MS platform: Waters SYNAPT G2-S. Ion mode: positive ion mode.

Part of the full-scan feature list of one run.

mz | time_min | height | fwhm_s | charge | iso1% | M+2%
182.593 | 12.68 | 8.9e2 | 12 | - | - | -
115.399 | 12.68 | 8.7e2 | 17 | - | - | -
182.878 | 12.68 | 8.7e2 | 10 | - | - | -
182.966 | 12.68 | 8.5e2 | 10 | - | - | -
180.322 | 12.68 | 7.6e2 | 8 | - | - | -
116.367 | 12.68 | 7.3e2 | 13 | - | - | -
182.509 | 12.68 | 7.1e2 | 10 | - | - | -
180.361 | 12.68 | 7.1e2 | 11 | - | - | -
118.395 | 12.68 | 6.3e2 | 5 | - | - | -
115.782 | 12.70 | 2.5e3 | 7 | - | - | -
115.829 | 12.70 | 2.0e3 | 8 | - | - | -
115.768 | 12.70 | 2.0e3 | 3 | - | - | -
115.809 | 12.70 | 1.9e3 | 10 | - | - | -
115.670 | 12.70 | 1.9e3 | 6 | - | - | -
115.837 | 12.70 | 1.7e3 | 9 | - | - | -
182.858 | 12.70 | 1.7e3 | 15 | - | - | -
115.692 | 12.70 | 1.4e3 | 8 | - | - | -
115.604 | 12.70 | 1.3e3 | 8 | - | - | -
182.826 | 12.70 | 1.3e3 | 8 | - | - | -
182.749 | 12.70 | 1.3e3 | 9 | - | - | -
115.911 | 12.70 | 1.2e3 | 8 | - | - | -
115.901 | 12.70 | 1.2e3 | 10 | - | - | -
115.932 | 12.70 | 1.1e3 | 10 | - | - | -
115.697 | 12.70 | 9.3e2 | 23 | - | - | -
115.954 | 12.70 | 8.1e2 | 10 | - | - | -
116.804 | 12.70 | 7.0e2 | 9 | - | - | -
114.228 | 12.70 | 7.0e2 | 16 | - | - | -
115.063 | 12.70 | 6.6e2 | 10 | - | - | -
120.555 | 12.70 | 6.4e2 | 12 | - | - | -
182.778 | 12.71 | 1.8e3 | 10 | - | - | -
114.155 | 12.71 | 1.8e3 | 14 | - | - | -
848.418 | 12.71 | 1.5e3 | 10 | - | - | -
182.672 | 12.71 | 1.5e3 | 8 | - | - | -
115.916 | 12.71 | 1.4e3 | 11 | - | - | -
180.498 | 12.71 | 1.4e3 | 10 | - | - | -
115.678 | 12.71 | 1.4e3 | 9 | - | - | -
115.733 | 12.71 | 1.3e3 | 8 | - | - | -
180.588 | 12.71 | 1.2e3 | 8 | - | - | -
182.894 | 12.71 | 1.1e3 | 11 | - | - | -
182.623 | 12.71 | 1.1e3 | 8 | - | - | -
182.744 | 12.71 | 1.1e3 | 4 | - | - | -
114.047 | 12.71 | 1.0e3 | 12 | - | - | -
180.639 | 12.71 | 9.7e2 | 11 | - | - | -
182.605 | 12.71 | 9.5e2 | 14 | - | - | -
180.400 | 12.71 | 8.6e2 | 16 | - | - | -
180.487 | 12.71 | 7.7e2 | 22 | - | - | -
114.196 | 12.71 | 7.4e2 | 14 | - | - | -
120.640 | 12.71 | 7.1e2 | 9 | - | - | -
182.935 | 12.71 | 6.8e2 | 23 | - | - | -
116.629 | 12.71 | 6.5e2 | 7 | - | - | -
115.721 | 12.73 | 1.8e3 | 15 | - | - | -
114.076 | 12.73 | 1.4e3 | 6 | - | - | -
182.660 | 12.73 | 1.4e3 | 9 | - | - | -
114.143 | 12.73 | 1.3e3 | 12 | - | - | -
114.190 | 12.73 | 1.2e3 | 8 | - | - | -
115.638 | 12.73 | 1.1e3 | 7 | - | - | -
180.574 | 12.73 | 1.1e3 | 11 | - | - | -
114.205 | 12.73 | 1.1e3 | 13 | - | - | -
180.556 | 12.73 | 1.0e3 | 15 | - | - | -
182.550 | 12.73 | 1.0e3 | 20 | - | - | -
180.479 | 12.73 | 9.8e2 | 6 | - | - | -
180.513 | 12.73 | 8.4e2 | 20 | - | - | -
848.372 | 12.73 | 7.2e2 | 11 | - | - | -
116.073 | 12.73 | 7.1e2 | 6 | - | - | -
116.264 | 12.73 | 5.3e2 | 12 | - | - | -
182.787 | 12.75 | 1.3e3 | 13 | - | - | -
114.061 | 12.75 | 1.1e3 | 9 | - | - | -
114.112 | 12.75 | 1.1e3 | 13 | - | - | -
114.099 | 12.75 | 1.0e3 | 20 | - | - | -
114.252 | 12.75 | 9.9e2 | 13 | - | - | -
114.103 | 12.75 | 9.3e2 | 9 | - | - | -
113.999 | 12.75 | 9.0e2 | 15 | - | - | -
180.527 | 12.75 | 8.7e2 | 7 | - | - | -
113.984 | 12.75 | 7.7e2 | 22 | - | - | -
180.408 | 12.75 | 7.7e2 | 10 | - | - | -
114.124 | 12.77 | 1.1e3 | 13 | - | - | -
149.025 | 12.77 | 7.5e2 | 45 | - | - | -
182.908 | 12.77 | 6.4e2 | 9 | - | - | -
182.153 | 12.77 | 6.4e2 | 13 | - | - | -
115.622 | 12.77 | 6.3e2 | 16 | - | - | -
114.171 | 12.78 | 1.2e3 | 14 | - | - | -
115.652 | 12.78 | 1.2e3 | 14 | - | - | -
115.554 | 12.78 | 5.4e2 | 7 | - | - | -
115.833 | 12.80 | 9.4e2 | 6 | - | - | -
182.688 | 12.80 | 9.3e2 | 6 | - | - | -
115.737 | 12.82 | 1.1e3 | 8 | - | - | -
114.007 | 12.82 | 7.8e2 | 16 | - | - | -
182.668 | 12.82 | 7.2e2 | 8 | - | - | -
180.535 | 12.82 | 6.8e2 | 9 | - | - | -
180.454 | 12.82 | 6.6e2 | 11 | - | - | -
114.167 | 12.82 | 5.9e2 | 15 | - | - | -
115.613 | 12.82 | 5.6e2 | 7 | - | - | -
114.069 | 12.83 | 1.1e3 | 11 | - | - | -
114.217 | 12.83 | 8.3e2 | 15 | - | - | -
115.092 | 12.83 | 5.9e2 | 11 | - | - | -
116.670 | 12.83 | 5.2e2 | 8 | - | - | -
514.533 | 12.85 | 9.3e2 | 28 | - | - | -
115.819 | 12.85 | 8.9e2 | 21 | - | - | -
115.304 | 12.85 | 7.5e2 | 10 | - | - | -
118.256 | 12.85 | 5.9e2 | 9 | - | - | -
